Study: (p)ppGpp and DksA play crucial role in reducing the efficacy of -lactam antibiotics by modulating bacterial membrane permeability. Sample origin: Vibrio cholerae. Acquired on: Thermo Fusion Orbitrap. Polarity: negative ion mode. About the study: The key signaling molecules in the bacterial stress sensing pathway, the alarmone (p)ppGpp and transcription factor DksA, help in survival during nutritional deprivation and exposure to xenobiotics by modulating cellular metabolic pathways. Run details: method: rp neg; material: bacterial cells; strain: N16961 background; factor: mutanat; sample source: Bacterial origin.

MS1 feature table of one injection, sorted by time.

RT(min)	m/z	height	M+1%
5.75	114.9896	7.2e3	-
5.75	200.9980	4.7e3	-
5.75	245.8951	4.5e3	-
5.78	96.9599	3.5e4	-
5.78	113.0606	6.9e3	-
5.78	90.7729	6.3e3	-
5.78	235.9087	2.6e3	-
5.81	394.5296	3.1e4	-
5.81	808.0776	2.8e4	-
5.81	170.8332	2.4e4	-
5.81	366.1649	9.3e3	-
5.81	122.8940	4.9e3	-
5.81	365.8837	4.8e3	-
5.81	886.0551	4.6e3	-
5.81	387.8767	4.0e3	-
5.81	413.8815	3.3e3	-
5.84	312.1931	2.3e4	-
5.84	415.2202	6.7e3	-
5.84	249.9051	3.5e3	-
5.84	159.9862	2.7e3	-
5.87	472.2417	7.7e3	-
5.87	91.2348	7.0e3	-
5.87	136.8629	5.9e3	-
5.87	476.8745	4.2e3	-
5.87	68.9955	3.8e3	-
5.90	130.9440	3.8e4	-
5.90	302.8992	6.5e3	-
5.90	307.8960	5.9e3	-
5.90	317.8925	4.7e3	-
5.90	154.9327	4.6e3	-
5.90	330.8994	4.4e3	-
5.90	307.8562	3.6e3	-
5.90	508.8768	3.1e3	-
5.90	598.8545	2.9e3	-
5.93	201.9061	8.4e3	-
5.93	273.0341	8.4e3	-
5.93	143.1076	5.1e3	-
5.93	548.8741	4.6e3	-
5.93	232.9351	4.4e3	-
5.93	198.9364	4.3e3	-
5.93	417.8999	4.0e3	-
5.93	303.8963	3.9e3	-
5.93	302.9912	3.3e3	-
5.93	250.1451	2.7e3	-
5.95	137.0243	2.2e4	-
5.95	138.0559	1.7e4	-
5.95	182.0458	6.9e3	-
5.95	73.0293	4.1e3	-
5.95	297.9009	3.7e3	-
5.95	298.8876	3.5e3	-
5.95	617.2241	3.2e3	-
5.98	230.9559	2.3e4	-
5.98	121.9439	2.2e4	-
5.98	370.8867	6.1e3	-
5.98	159.1025	5.5e3	-
6.01	401.8529	3.7e3	-
6.01	367.9185	3.3e3	-
6.01	150.9987	3.2e3	-
6.01	450.8270	3.2e3	-
6.01	158.0458	2.7e3	-
6.04	139.0763	2.6e4	-
6.04	115.0147	4.5e3	-
6.04	169.0869	3.8e3	-
6.04	344.9115	3.7e3	-
6.04	141.0192	3.6e3	-
6.04	248.8872	3.3e3	-
6.07	259.1303	2.2e4	-
6.07	146.9444	9.7e3	-
6.10	786.1555	8.2e3	-
6.10	238.9371	6.6e3	-
6.10	488.8291	2.4e3	-
6.13	663.3097	1.6e4	-
6.13	174.8289	5.9e3	-
6.13	306.9244	4.2e3	-
6.13	181.9472	3.7e3	-
6.13	88.9879	3.6e3	-
6.16	121.9439	2.6e4	-
6.16	197.0431	1.9e4	-
6.16	460.8560	5.9e3	-
6.16	272.9806	5.3e3	-
6.16	525.1284	4.0e3	-
6.16	112.0232	3.8e3	-
6.16	124.0402	3.1e3	-
6.19	130.9440	3.8e4	-
6.19	149.0243	5.3e3	-
6.19	155.0712	4.3e3	-
6.19	126.8808	3.8e3	-
6.22	357.2145	3.2e4	-
6.22	279.8569	8.7e3	-
6.22	127.0763	4.5e3	-
6.22	447.9188	4.1e3	-
6.22	169.0505	3.5e3	-
6.22	330.9209	3.3e3	-
6.22	381.8683	3.1e3	-
6.25	146.9385	3.6e4	-
6.25	427.2201	3.6e4	22
6.25	201.0769	5.4e3	-
6.25	230.9001	5.3e3	-
6.25	90.7736	4.6e3	-
6.25	184.9503	4.5e3	-
